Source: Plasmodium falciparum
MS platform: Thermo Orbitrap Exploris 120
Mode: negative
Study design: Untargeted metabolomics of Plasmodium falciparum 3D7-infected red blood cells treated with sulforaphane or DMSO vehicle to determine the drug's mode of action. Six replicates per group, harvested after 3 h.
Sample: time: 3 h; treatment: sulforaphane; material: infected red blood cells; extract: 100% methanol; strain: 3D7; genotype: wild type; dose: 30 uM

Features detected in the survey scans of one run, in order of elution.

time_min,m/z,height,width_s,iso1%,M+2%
14.48,952.466,6.7e4,18,-,-
14.50,574.686,3.3e5,28,-,-
14.50,676.641,2.3e5,27,-,-
14.50,714.596,2.1e5,26,-,-
14.50,172.926,2.1e5,23,-,-
14.50,888.466,1.4e5,26,32,-
14.50,624.664,1.2e5,25,-,-
14.50,538.728,1.2e5,32,-,-
14.50,776.597,9.2e4,24,-,-
14.50,744.597,8.6e4,21,-,-
14.50,725.619,8.1e4,21,73,-
14.50,320.062,7.5e4,7,-,-
14.50,731.576,6.6e4,22,-,-
14.50,892.463,6.6e4,18,-,-
14.51,712.598,2.3e5,27,-,-
14.51,476.727,2.0e5,33,-,-
14.51,200.903,1.8e5,23,-,-
14.51,852.508,1.4e5,25,22,38
14.51,763.575,1.0e5,21,-,-
14.51,260.906,9.3e4,24,-,-
14.51,240.857,8.8e4,21,-,-
14.51,1028.377,7.8e4,26,-,-
14.51,876.553,7.1e4,22,-,-
14.51,616.638,7.0e4,29,-,-
14.53,453.336,3.6e5,65,13,-
14.53,216.916,3.0e5,22,-,-
14.53,679.504,2.2e5,46,-,-
14.53,254.872,1.5e5,23,-,-
14.53,210.882,1.3e5,22,-,-
14.53,392.784,9.2e4,31,-,-
14.53,863.531,6.9e4,23,-,-
14.54,814.553,1.5e5,23,33,-
14.54,224.166,1.5e5,52,25,-
14.54,752.552,1.3e5,29,-,-
14.54,118.918,1.1e5,9,-,-
14.56,436.774,5.5e5,34,-,-
14.56,663.619,9.9e4,23,-,-
14.56,525.707,9.3e4,25,55,-
14.56,912.511,7.8e4,19,74,-
14.56,682.597,6.6e4,10,-,-
14.57,568.652,1.5e5,29,-,-
14.57,890.465,1.5e5,26,-,-
14.57,644.641,1.4e5,24,-,-
14.57,638.684,1.0e5,33,-,-
14.57,736.643,8.4e4,31,-,-
14.57,764.575,8.3e4,13,-,-
14.57,595.662,7.2e4,18,-,-
14.57,738.641,6.6e4,24,-,-
14.59,516.681,8.8e4,30,-,-
14.61,794.576,9.8e4,7,-,-
14.61,398.818,7.4e4,28,-,-
14.61,990.421,7.4e4,26,-,-
14.64,118.918,2.3e5,6,-,-
14.67,226.164,3.3e5,115,-,-
14.76,451.350,6.5e4,22,-,-
14.83,103.004,7.2e4,81,-,-
14.87,276.854,2.7e5,17,-,-
14.87,358.799,2.6e5,17,-,-
14.90,480.737,6.6e4,9,-,-
14.93,220.887,3.3e5,17,-,-
14.93,254.863,1.0e5,14,-,-
14.93,294.851,7.1e4,17,-,-
14.96,342.825,9.1e4,11,-,-
14.96,172.917,7.4e4,21,-,-
14.97,307.151,5.2e5,16,12,-
14.97,260.880,1.1e5,13,-,-
14.99,93.020,6.8e4,5,-,-
15.00,489.303,5.8e5,38,27,4
15.02,611.403,1.1e5,68,-,-
15.03,121.041,1.5e5,9,-,-
15.05,172.958,5.2e5,8,-,-
15.05,129.019,1.1e5,56,-,-
15.05,204.913,8.1e4,16,-,-
15.05,547.317,7.7e4,22,-,-
15.05,195.051,7.1e4,36,-,-
15.06,166.984,2.8e5,13,-,-
15.06,201.136,7.5e4,11,-,-
15.06,238.889,7.3e4,13,-,-
15.08,116.928,3.1e5,4,-,-
15.09,195.906,2.9e5,4,-,-
15.09,117.929,1.6e5,6,-,-
15.09,123.946,1.3e5,6,-,-
15.09,192.911,9.4e4,6,-,-
15.09,118.918,9.2e4,5,-,-
15.09,272.883,7.3e4,5,-,-
15.11,478.791,8.7e4,7,-,-
15.13,398.824,1.2e5,8,-,-
15.14,165.019,5.4e5,161,-,-
15.14,166.984,2.9e5,15,-,-
15.14,154.947,8.2e4,25,-,-
15.16,100.986,8.1e4,34,-,-
15.17,118.918,8.3e4,6,-,-
15.20,175.025,7.5e4,27,-,-
15.20,362.822,6.5e4,8,-,-
15.22,340.840,2.7e5,7,-,-
15.22,121.041,1.4e5,17,-,-
15.22,356.814,1.2e5,8,-,-
15.23,96.960,1.7e5,24,-,-
15.23,74.994,1.3e5,51,-,-
15.26,166.054,2.8e5,38,-,-
15.26,190.044,7.0e4,23,-,-
15.28,131.082,3.1e5,4,7,-
15.28,157.051,6.6e4,186,-,-
15.30,569.265,6.9e5,12,30,6
15.30,172.958,5.9e5,18,-,-
15.30,165.041,1.5e5,10,-,-
15.33,131.083,4.0e5,4,5,-
15.34,147.030,9.8e4,106,-,-
15.37,114.934,7.1e4,23,-,-
15.39,195.906,4.1e5,28,-,-
15.39,117.929,1.8e5,25,-,-
15.40,196.976,2.1e5,8,-,-
15.40,111.009,1.8e5,11,-,-
15.40,278.872,1.7e5,11,17,16
15.40,192.911,1.3e5,24,-,-
15.40,298.830,1.2e5,10,-,-
15.40,210.992,6.8e4,8,-,-
15.42,276.847,3.0e5,10,-,-
15.42,196.895,2.1e5,7,-,-
15.42,143.916,1.9e5,17,-,-
15.42,282.856,1.8e5,12,-,-
15.42,522.755,1.4e5,7,-,-
15.42,516.747,1.1e5,7,-,-
15.42,158.926,7.1e4,6,-,-
15.42,522.742,6.9e4,8,-,-
15.42,138.971,6.8e4,10,-,-
15.43,549.297,4.2e5,7,21,-
15.43,500.773,4.1e5,7,-,-
15.43,298.858,3.2e5,6,-,-
15.43,174.937,2.4e5,6,-,-
15.43,149.009,2.3e5,12,-,-
15.43,257.865,2.3e5,7,-,-
15.43,118.942,1.7e5,6,-,-
15.43,394.846,1.6e5,5,-,-
15.43,274.872,1.3e5,8,-,-
15.43,358.850,1.3e5,12,-,-
15.43,376.836,1.2e5,6,-,-
15.43,88.988,9.8e4,12,-,-
15.43,338.817,9.0e4,6,-,-
15.43,500.760,8.9e4,5,-,-
15.43,279.847,8.6e4,8,-,-
15.43,538.730,8.2e4,6,-,-
15.43,483.202,8.2e4,7,-,-
15.43,152.986,8.0e4,9,-,-
15.43,138.932,6.9e4,9,-,-
15.45,249.876,3.0e5,7,-,-
15.45,260.867,2.1e5,8,-,-
15.45,268.856,1.7e5,7,-,-
15.45,121.041,1.6e5,6,-,-
15.45,252.915,1.2e5,6,-,-
15.45,469.186,1.0e5,6,-,-
15.45,194.927,9.2e4,6,-,-
15.45,399.790,7.3e4,6,-,-
15.45,196.885,7.3e4,6,-,-
15.45,294.849,6.6e4,8,-,-
15.46,276.839,1.4e5,11,-,-
15.46,300.854,9.2e4,13,-,-
15.46,271.858,8.9e4,8,-,-
15.48,272.883,1.8e5,23,-,-
15.48,216.854,7.7e4,8,-,-
15.49,316.832,6.8e4,12,-,-
15.59,112.937,7.6e4,9,-,-
15.63,172.958,6.5e5,8,-,-
15.63,263.097,2.6e5,30,15,6
15.63,121.041,1.5e5,14,-,-
15.66,569.265,3.1e5,16,35,7
15.66,166.984,2.3e5,11,-,-
15.71,489.303,2.1e5,47,32,-
15.74,713.474,8.4e4,15,39,-
15.74,469.340,6.7e4,26,-,-
15.76,597.435,3.2e5,13,34,-
15.76,203.089,1.8e5,17,-,-
15.76,331.184,1.7e5,11,-,-
15.76,241.086,8.0e4,12,-,-
15.76,320.062,7.8e4,12,33,-
15.77,452.332,6.9e5,21,14,-
15.77,677.497,4.0e5,14,-,-
15.77,169.098,2.8e5,32,9,-
15.77,313.089,1.8e5,12,-,-
15.77,219.066,1.6e5,15,-,-
15.77,331.100,1.0e5,10,-,-
15.77,170.082,9.4e4,131,-,-
15.77,347.161,9.2e4,9,-,-
15.77,130.051,8.9e4,307,-,-
15.77,371.176,7.8e4,10,-,-
15.77,307.151,6.6e4,25,-,-
15.79,313.186,2.9e5,11,14,-
15.79,371.266,1.4e5,15,20,-
15.79,265.057,1.2e5,13,-,-
15.79,195.051,8.7e4,26,-,-
15.80,185.091,1.4e5,12,-,-
15.80,224.166,8.5e4,30,-,-
15.80,795.433,7.0e4,11,56,-
15.82,116.929,6.2e5,7,-,-
15.82,740.495,1.3e5,14,39,-
15.82,173.045,1.2e5,111,-,-
15.82,243.081,7.3e4,18,-,-
15.83,487.306,7.0e5,48,-,-
15.83,80.965,4.7e5,287,-,-
15.83,165.041,1.9e5,75,-,-
15.83,597.387,1.7e5,29,-,-
15.83,370.235,8.0e4,31,25,-
15.86,128.035,1.9e5,164,-,-
15.86,122.025,6.8e4,242,-,-
15.99,191.020,6.9e5,13,-,-
16.06,166.054,3.8e5,20,-,-
16.11,121.041,1.7e5,31,-,-
16.11,548.312,7.6e4,42,-,-
16.20,90.971,2.2e5,166,-,-
16.26,95.976,7.0e4,32,-,-
16.30,195.906,5.4e5,4,-,-
16.30,272.883,2.5e5,4,-,-
16.30,569.265,1.8e5,4,38,-
16.30,117.929,1.6e5,4,-,-
16.30,192.911,1.3e5,4,-,-
16.30,485.160,7.0e4,4,-,-
16.30,118.918,6.7e4,4,-,-
16.36,139.007,9.2e4,27,-,-
16.39,166.054,4.4e5,23,-,-
16.39,208.934,8.1e4,30,-,-
16.40,173.104,2.2e5,4,-,-
16.45,187.061,7.3e4,140,-,-
16.51,164.035,2.4e5,130,-,-
16.53,166.054,4.3e5,13,-,-
16.62,347.216,2.1e5,15,16,-
16.62,213.084,1.4e5,22,-,-
16.63,460.190,9.3e4,17,-,-
16.65,369.198,2.9e5,16,13,-
16.65,521.328,2.3e5,12,18,-
16.65,195.086,2.3e5,21,-,-
16.65,121.041,1.7e5,45,-,-
16.65,369.186,8.9e4,17,-,-
16.66,131.083,4.6e5,17,-,-
16.66,384.192,1.8e5,21,-,-
16.66,385.163,9.6e4,15,-,-
16.68,272.883,4.5e5,4,-,-
16.68,569.265,3.4e5,5,-,-
16.68,118.918,1.0e5,4,-,-
16.68,143.916,8.1e4,5,-,-
16.71,167.983,1.1e5,44,-,-
16.73,85.029,8.3e4,208,-,-
16.73,178.060,8.1e4,22,-,-
16.74,166.054,4.2e5,5,-,-
16.74,229.062,1.4e5,24,-,-
16.76,184.994,9.5e4,52,-,-
16.80,166.054,4.3e5,6,-,-
16.83,154.947,2.7e5,66,-,-
16.94,272.883,1.5e5,6,-,-
16.99,116.928,2.9e5,28,-,-
17.00,448.230,1.4e5,59,24,-
17.02,166.054,5.1e5,11,-,-
17.13,272.894,8.8e4,47,-,-
17.22,166.054,5.4e5,12,-,-
17.28,195.906,5.7e5,4,-,-
17.28,117.929,2.4e5,4,-,-
17.28,272.883,2.4e5,6,-,-
17.28,192.911,1.6e5,5,-,-
17.45,166.054,5.7e5,17,-,-
17.54,117.929,7.8e4,4,-,-
17.54,118.918,6.8e4,5,-,-
17.62,166.054,6.0e5,7,-,-
17.65,101.024,2.0e5,37,-,-
17.68,164.035,2.7e5,7,-,-
17.68,611.403,1.8e5,39,37,-
17.68,327.181,9.8e4,15,-,-
17.70,220.971,8.4e4,5,-,-
17.71,310.902,7.0e5,4,-,-
17.71,292.892,6.3e5,4,-,-
17.71,251.096,6.2e5,6,10,-
17.71,356.171,5.5e5,7,-,-
17.71,154.947,5.2e5,5,-,-
17.71,235.953,4.7e5,5,-,-
17.71,127.948,4.4e5,5,-,-
17.71,210.932,3.9e5,4,-,-
17.71,286.912,3.7e5,4,-,-
17.71,313.931,3.4e5,4,-,-
17.71,95.976,3.0e5,6,-,-
17.71,173.957,3.0e5,5,-,-
17.71,329.153,2.9e5,8,22,31
17.71,195.906,2.3e5,5,-,-
17.71,200.986,2.2e5,5,-,-
17.71,174.955,2.0e5,5,-,-
17.71,233.924,1.8e5,4,-,-
17.71,288.909,1.7e5,4,-,-
17.71,184.958,1.6e5,5,-,-
17.71,463.191,1.6e5,4,22,-
17.71,304.928,1.6e5,5,-,-
17.71,240.067,1.6e5,6,15,-
17.71,309.171,1.4e5,12,-,-
17.71,269.941,1.3e5,5,-,-
17.71,347.918,1.3e5,4,-,-
17.71,200.002,1.3e5,6,-,-
17.71,199.007,1.3e5,3,-,-
17.71,425.061,1.2e5,3,-,-
17.71,357.061,1.2e5,12,-,-
17.71,234.921,1.1e5,4,-,-
17.71,80.917,1.1e5,4,-,-
17.71,254.884,1.1e5,5,-,-
17.71,209.934,1.0e5,5,-,-
17.71,183.974,1.0e5,7,-,-
17.71,168.981,8.8e4,12,-,-
17.71,244.961,8.7e4,5,-,-
17.71,78.919,8.5e4,5,-,-
17.71,293.187,8.1e4,9,-,-
17.71,82.954,7.3e4,6,-,-
17.71,154.965,7.2e4,7,-,-
17.71,338.000,6.9e4,5,-,-
17.71,273.883,6.8e4,6,-,-
17.73,272.883,3.6e5,5,-,-
17.73,545.118,2.9e5,4,25,-
17.73,370.869,2.4e5,4,-,-
17.73,461.160,1.2e5,8,-,-
17.73,311.902,1.1e5,4,-,-
17.73,112.937,8.8e4,6,-,-
17.73,136.991,7.0e4,9,-,-
17.74,139.007,2.3e5,11,-,-
17.74,587.359,1.7e5,9,44,-
17.76,123.902,4.6e5,4,-,-
17.76,121.041,1.9e5,82,-,-
17.76,357.175,9.2e4,9,-,-
17.76,293.165,6.5e4,7,-,-
17.78,236.105,6.3e5,13,14,-
17.79,261.137,4.3e5,11,-,-
17.79,252.924,2.4e5,13,-,-
17.79,547.317,2.0e5,6,-,-
17.79,312.891,1.6e5,10,-,-
17.79,220.147,1.5e5,17,-,-
17.79,533.311,1.4e5,6,-,-
17.79,519.344,1.2e5,6,-,-
17.79,420.226,1.1e5,5,-,-
17.79,107.934,7.4e4,8,-,-
17.79,307.142,6.5e4,4,-,-
17.81,548.312,5.5e5,9,-,-
17.81,185.075,5.4e5,8,-,-
17.81,745.513,4.7e5,7,47,16
17.81,174.947,2.3e5,16,-,-
17.81,234.914,2.2e5,12,-,-
17.81,191.020,2.1e5,12,-,-
17.81,571.367,2.1e5,8,31,-
17.81,585.383,1.8e5,8,30,-
17.81,263.134,1.4e5,9,-,-
17.81,330.902,1.3e5,9,-,-
17.81,238.892,1.2e5,9,-,-
17.81,646.395,1.0e5,10,101,-
17.81,531.335,8.9e4,10,-,-
17.81,524.327,8.3e4,6,-,-
17.81,517.319,7.6e4,10,-,-
17.81,205.832,7.1e4,5,-,-
17.82,111.000,2.9e5,32,-,-
17.82,308.057,1.6e5,14,-,-
17.82,132.868,1.5e5,13,-,-
17.82,242.176,1.0e5,13,-,-
17.82,202.984,8.6e4,11,-,-
17.82,225.150,6.8e4,12,-,-
17.82,637.411,6.6e4,6,-,-
17.82,644.419,6.5e4,6,-,-
17.84,591.344,3.4e5,13,36,-
17.84,134.865,9.3e4,7,-,-
17.84,599.399,7.7e4,7,-,-
17.85,488.309,6.5e5,12,11,31
17.85,221.155,6.4e5,36,-,-
17.85,357.141,4.8e5,13,19,-
17.85,623.334,3.0e5,9,29,-
17.85,569.265,1.3e5,18,-,-
17.85,235.170,1.2e5,14,-,-
17.85,589.328,1.0e5,10,-,-
17.85,209.155,1.0e5,22,-,-
17.85,823.493,1.0e5,4,-,-
17.85,531.837,1.0e5,9,-,-
17.85,181.014,9.0e4,8,-,-
17.85,533.812,8.6e4,8,50,-
17.85,167.837,8.1e4,5,-,-
17.85,225.796,7.6e4,11,-,-
17.85,647.242,7.5e4,5,-,-
17.85,565.273,6.7e4,8,-,-
17.87,465.165,5.9e5,13,21,-
17.87,178.067,5.3e5,7,16,-
17.87,399.188,4.4e5,8,22,-
17.87,703.432,3.1e5,8,43,-
17.87,285.134,2.2e5,14,-,-
17.87,206.155,1.4e5,12,-,-
17.87,185.576,1.3e5,11,-,-
17.87,439.140,1.3e5,9,-,-
17.87,837.509,1.0e5,6,-,-
17.87,403.249,9.3e4,17,-,-
17.87,563.312,9.1e4,9,-,-
17.87,333.207,7.4e4,17,-,-
17.87,328.155,7.3e4,8,-,-
17.87,473.311,7.2e4,17,-,-
17.87,812.545,6.9e4,6,-,-
17.88,451.150,6.9e5,15,22,14
17.88,863.566,3.0e5,26,-,-
17.88,277.144,2.9e5,9,-,-
17.88,627.284,2.1e5,15,-,-
17.88,391.296,1.6e5,18,-,-
17.88,496.326,1.6e5,20,-,-
17.88,193.080,1.5e5,6,-,-
17.88,186.073,1.1e5,7,-,-
17.88,861.550,9.9e4,6,-,-
17.88,673.481,7.5e4,11,-,-
